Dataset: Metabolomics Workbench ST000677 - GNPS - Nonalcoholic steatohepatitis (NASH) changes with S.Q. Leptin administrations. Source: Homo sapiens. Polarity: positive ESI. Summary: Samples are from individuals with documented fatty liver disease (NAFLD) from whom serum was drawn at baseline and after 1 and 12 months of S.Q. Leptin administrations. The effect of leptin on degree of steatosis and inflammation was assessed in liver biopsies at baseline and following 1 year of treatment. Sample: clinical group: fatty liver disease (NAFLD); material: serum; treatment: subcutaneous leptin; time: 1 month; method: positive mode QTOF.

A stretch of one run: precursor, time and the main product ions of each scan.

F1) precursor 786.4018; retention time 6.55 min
mass/charge  I
86.097       22
125.000      53
184.072      999
185.076      432
186.077      180
784.083      93

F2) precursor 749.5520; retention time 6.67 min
mass/charge  I
184.073      27
266.284      44
267.286      25
279.265      30
364.260      495
365.264      334
385.274      795
386.277      999
508.288      36
509.288      73
607.501      27
608.508      448
731.529      61
747.151      32

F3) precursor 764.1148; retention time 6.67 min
mass/charge  I
184.075      87
579.532      999
623.489      242
623.532      58
705.477      277
705.509      48
721.462      49
742.590      25
743.581      38
754.588      89

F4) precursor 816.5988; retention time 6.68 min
mass/charge  I
184.073      160
550.331      7
758.567      344
816.592      999

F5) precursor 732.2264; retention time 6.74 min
mass/charge  I
125.000      21
184.073      999
185.075      74
590.524      31
591.500      23
591.528      47
713.612      20
714.612      21

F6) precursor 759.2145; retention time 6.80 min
mass/charge  I
125.000      29
184.073      999
185.077      107

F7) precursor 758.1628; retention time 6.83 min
mass/charge  I
124.999      24
184.073      999
185.076      22
756.152      20

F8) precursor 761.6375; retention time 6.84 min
mass/charge  I
86.098       46
125.000      101
184.073      999
184.857      72
184.962      53
185.075      395
496.340      43
497.344      56
505.346      29
578.519      37
759.163      245

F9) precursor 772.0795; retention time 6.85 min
mass/charge  I
184.073      999
185.076      77
504.346      29
577.515      39
578.521      23
599.501      100
600.499      62
723.494      149
724.501      110
760.586      983
761.586      906
772.072      235

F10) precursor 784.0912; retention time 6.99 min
mass/charge  I
125.000      22
184.073      999
185.078      43

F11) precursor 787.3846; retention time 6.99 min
mass/charge  I
86.097       39
125.000      92
184.073      999
184.962      37
185.075      247
524.370      31
525.374      29
785.094      125

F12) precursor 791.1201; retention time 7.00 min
mass/charge  I
184.073      999
185.076      440
186.078      434
187.081      113
787.605      134
789.620      47

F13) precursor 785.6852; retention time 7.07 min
mass/charge  I
184.073      999
185.076      131
783.085      42

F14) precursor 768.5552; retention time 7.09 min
mass/charge  I
184.073      44
341.305      108
627.535      999
768.560      744

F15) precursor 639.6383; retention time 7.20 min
mass/charge  I
88.111       517
264.272      298
282.285      124
312.267      17
336.180      18
510.195      67
534.507      217
534.533      217
552.511      46
552.532      197
622.315      431
622.398      99
639.641      999

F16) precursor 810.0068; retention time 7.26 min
mass/charge  I
125.000      22
184.074      999
185.078      21
604.536      26
626.526      82
750.518      116
785.660      21
786.590      24
807.645      39

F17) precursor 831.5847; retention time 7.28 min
mass/charge  I
184.072      844
506.362      326
528.340      759
629.561      218
648.563      185
689.462      234
744.578      175
759.651      143
772.529      173
772.578      316
773.612      999
787.626      192
812.632      148
813.648      142

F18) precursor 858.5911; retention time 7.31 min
mass/charge  I
184.072      19
653.526      5
675.533      103
771.601      5
771.635      6
799.525      132
800.613      143
858.598      999

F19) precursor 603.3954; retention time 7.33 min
mass/charge  I
603.289      193
603.319      149
603.384      425
603.469      386
603.490      337
603.542      999
603.578      77
603.606      39

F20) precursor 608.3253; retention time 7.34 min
mass/charge  I
261.221      22
272.210      22
279.116      26
280.119      52
281.121      43
311.257      50
313.274      147
335.260      49
336.183      26
337.185      35
337.273      43
573.490      337
591.501      73
608.327      999

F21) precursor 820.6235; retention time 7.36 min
mass/charge  I
184.074      197
762.603      647
820.626      999

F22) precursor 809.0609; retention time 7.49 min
mass/charge  I
184.074      779
603.537      80
624.562      142
625.516      274
625.573      586
628.598      168
748.554      143
749.563      999
750.547      160
751.518      74
784.577      74
788.620      305
789.623      87
790.649      265

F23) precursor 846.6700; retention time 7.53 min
mass/charge  I
184.073      101
788.616      999
846.663      287

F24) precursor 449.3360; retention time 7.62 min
mass/charge  I
59.063       633
419.307      115
449.340      999

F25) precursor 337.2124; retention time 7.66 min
mass/charge  I
59.063       999
67.057       43
69.075       51
93.070       38
95.084       64
109.101      22
133.107      34
147.115      26
163.149      20
175.148      84
245.236      83
263.247      26
279.094      27
337.211      409

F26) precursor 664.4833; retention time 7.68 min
mass/charge  I
383.142      33
384.146      39
439.202      112
440.205      159
495.265      299
496.270      606
551.329      195
552.332      702
607.393      123
608.396      999

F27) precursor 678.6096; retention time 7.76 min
mass/charge  I
59.062       999
247.203      38
291.226      56
337.276      112
339.295      165
580.540      196
643.581      83
661.405      42
661.461      304
661.500      105

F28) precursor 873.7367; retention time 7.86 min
mass/charge  I
184.072      115
185.076      26
814.683      112
815.690      999
835.654      23

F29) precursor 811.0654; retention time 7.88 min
mass/charge  I
184.072      75
264.268      57
612.610      27
626.584      84
627.587      642
630.621      97
750.576      80
751.580      999
752.590      30
792.674      207

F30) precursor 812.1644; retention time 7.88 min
mass/charge  I
184.072      999
626.583      113
628.591      311
631.619      92
750.584      83
751.576      167
752.582      565
776.592      127
787.664      471
788.666      401
793.677      193
809.653      642
810.652      660
812.164      515
